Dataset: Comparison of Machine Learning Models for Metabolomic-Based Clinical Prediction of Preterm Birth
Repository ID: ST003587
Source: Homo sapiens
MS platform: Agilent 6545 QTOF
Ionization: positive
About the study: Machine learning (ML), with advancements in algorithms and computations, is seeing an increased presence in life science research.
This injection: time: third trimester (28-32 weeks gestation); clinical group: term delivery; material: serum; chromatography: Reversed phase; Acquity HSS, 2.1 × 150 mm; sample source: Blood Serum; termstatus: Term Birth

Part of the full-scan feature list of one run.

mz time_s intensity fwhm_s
263.080 171 6.8e2 4
320.157 171 2.1e3 6
123.092 172 1.1e3 18
207.088 172 9.9e2 5
218.174 172 5.4e2 3
205.133 172 5.3e2 7
102.970 172 1.7e3 158
182.079 172 1.5e3 6
80.993 172 6.3e2 95
171.063 173 2.9e3 5
229.069 173 2.2e3 5
158.962 173 2.1e3 168
224.090 173 1.9e3 7
217.087 173 1.7e3 4
221.089 173 9.4e2 7
211.094 174 2.6e3 5
167.068 174 2.4e3 5
215.089 174 1.1e3 5
152.107 174 4.7e2 4
200.071 174 5.4e2 4
311.123 174 4.9e2 5
319.139 175 1.7e3 5
212.128 175 7.8e2 12
191.092 175 7.5e2 4
244.154 175 1.5e3 3
97.008 175 8.2e2 41
277.116 175 5.7e2 11
247.105 175 6.0e2 8
302.147 176 2.6e3 6
209.079 177 1.3e3 5
198.074 177 7.9e2 6
555.276 177 6.1e2 4
194.079 177 1.1e3 5
126.091 177 8.6e2 5
128.951 177 6.5e2 105
172.133 177 5.8e2 6
68.993 177 1.4e3 50
107.542 177 1.3e3 4
290.159 177 1.3e3 6
133.052 177 8.2e2 4
122.097 177 5.0e2 35
219.054 178 2.6e3 4
164.069 178 1.7e3 6
87.028 178 8.2e2 4
203.139 178 7.9e2 4
279.075 178 2.0e3 4
117.039 178 1.7e3 4
181.047 178 1.6e3 6
233.078 178 5.3e2 4
116.070 178 2.6e3 5
264.614 178 2.2e3 4
230.175 179 6.6e2 4
196.126 179 5.3e2 5
188.032 179 5.0e2 4
220.117 179 7.0e2 3
158.154 179 6.1e2 6
230.108 179 5.4e2 9
155.068 179 1.5e3 10
108.081 179 1.1e3 4
223.094 179 5.4e2 6
273.094 180 1.4e3 5
242.100 180 8.7e2 6
379.711 180 2.7e3 3
130.086 180 5.5e2 6
228.120 180 2.9e3 4
395.177 180 1.3e3 5
180.063 181 1.3e3 13
337.172 181 1.1e3 14
231.084 181 2.8e3 5
223.107 181 7.7e2 4
309.141 181 7.3e2 5
147.031 181 5.1e2 2
70.013 181 3.2e3 121
437.311 181 2.1e3 4
207.024 181 7.7e2 4
121.521 182 7.3e2 4
163.034 182 7.3e2 7
387.199 182 5.2e2 5
305.120 182 2.4e3 4
249.159 182 1.7e3 6
289.125 182 1.6e3 5
291.132 182 6.5e2 6
249.064 182 5.9e2 4
178.070 182 5.1e2 4
212.094 182 4.7e2 4
226.105 182 3.5e3 5
84.959 182 3.0e3 165
111.044 182 7.9e2 5
173.078 183 3.3e3 4
146.118 183 7.7e2 4
572.340 183 8.1e2 4
211.144 183 6.5e2 6
218.138 183 5.8e2 5
339.190 183 4.7e2 4
238.107 183 1.3e3 5
210.075 183 5.8e2 12
225.110 183 5.0e2 7
192.063 184 8.9e2 6
183.073 184 2.7e3 3
257.099 184 2.7e3 9
167.068 184 2.2e3 5
279.131 184 1.2e3 11
254.100 184 6.3e2 6
176.073 185 2.0e3 5
257.149 185 1.3e3 4
181.072 185 3.3e3 3
229.068 185 3.2e3 4
432.222 185 1.6e3 4
182.078 185 9.6e2 4
190.048 185 5.1e2 5
201.074 185 2.6e3 5
293.147 185 7.7e2 4
192.100 185 4.8e2 4
239.089 186 1.2e3 4
195.063 186 6.3e2 3
235.106 186 5.3e2 6
376.232 186 7.5e2 3
169.097 186 5.7e2 4
144.102 187 8.3e2 5
465.246 187 7.8e2 5
194.117 187 5.5e2 37
259.115 187 1.1e3 6
110.060 187 8.3e2 6
208.133 187 6.2e2 4
263.080 188 1.5e3 4
244.190 188 7.4e2 4
91.505 188 5.4e2 37
155.065 188 1.1e3 3
253.152 189 1.0e3 4
129.554 189 7.9e2 5
109.041 189 7.5e2 4
133.052 189 1.2e3 5
124.076 189 8.3e2 4
251.054 189 6.0e2 3
107.541 189 2.3e3 4
258.119 189 5.0e2 2
183.064 190 2.9e3 7
224.090 190 2.5e3 8
205.046 190 6.3e2 5
87.028 190 1.2e3 5
263.136 190 7.2e2 4
282.131 190 5.3e2 6
471.230 190 1.0e3 4
332.206 191 1.0e3 3
242.100 191 9.8e2 5
225.122 191 7.9e2 4
152.107 191 6.8e2 5
178.122 191 8.9e2 6
300.134 191 5.0e2 3
213.073 192 2.8e3 5
193.083 192 1.6e3 4
176.128 192 1.0e3 4
90.507 192 1.2e3 50
379.183 193 9.3e2 3
100.112 193 7.8e2 7
277.123 193 6.9e2 9
101.949 193 4.9e2 53
185.128 193 2.1e3 3
146.118 193 1.6e3 3
348.188 193 5.2e2 5
513.303 193 4.8e2 11
380.253 194 8.5e2 4
239.031 194 6.6e2 4
334.173 194 5.7e2 4
209.125 194 5.3e2 4
111.044 194 4.8e2 4
168.101 195 6.4e2 13
143.071 195 2.6e3 4
165.053 195 1.1e3 4
115.076 195 1.0e3 4
111.526 195 5.6e2 5
214.143 195 9.0e2 3
97.065 195 6.0e2 11
290.147 196 6.1e2 4
237.084 196 1.6e3 3
335.157 196 1.2e3 6
221.091 196 8.3e2 6
183.100 196 7.3e2 8
249.064 196 6.6e2 4
257.099 196 3.4e3 5
283.165 196 2.1e3 10
276.143 196 1.6e3 5
165.112 196 1.5e3 4
196.095 196 1.1e3 12
164.068 196 1.0e3 7
102.033 196 5.3e2 2
381.198 196 5.1e2 3
105.526 196 5.0e2 3
220.146 197 1.9e3 3
175.034 197 9.7e2 4
222.145 197 6.8e2 4
260.111 197 5.4e2 4
303.141 197 2.6e3 5
357.728 197 6.7e2 3
109.101 197 5.7e2 4
113.541 197 5.3e2 3
111.080 197 7.5e2 12
185.115 198 2.3e3 4
189.075 198 1.2e3 6
220.094 198 4.9e2 16
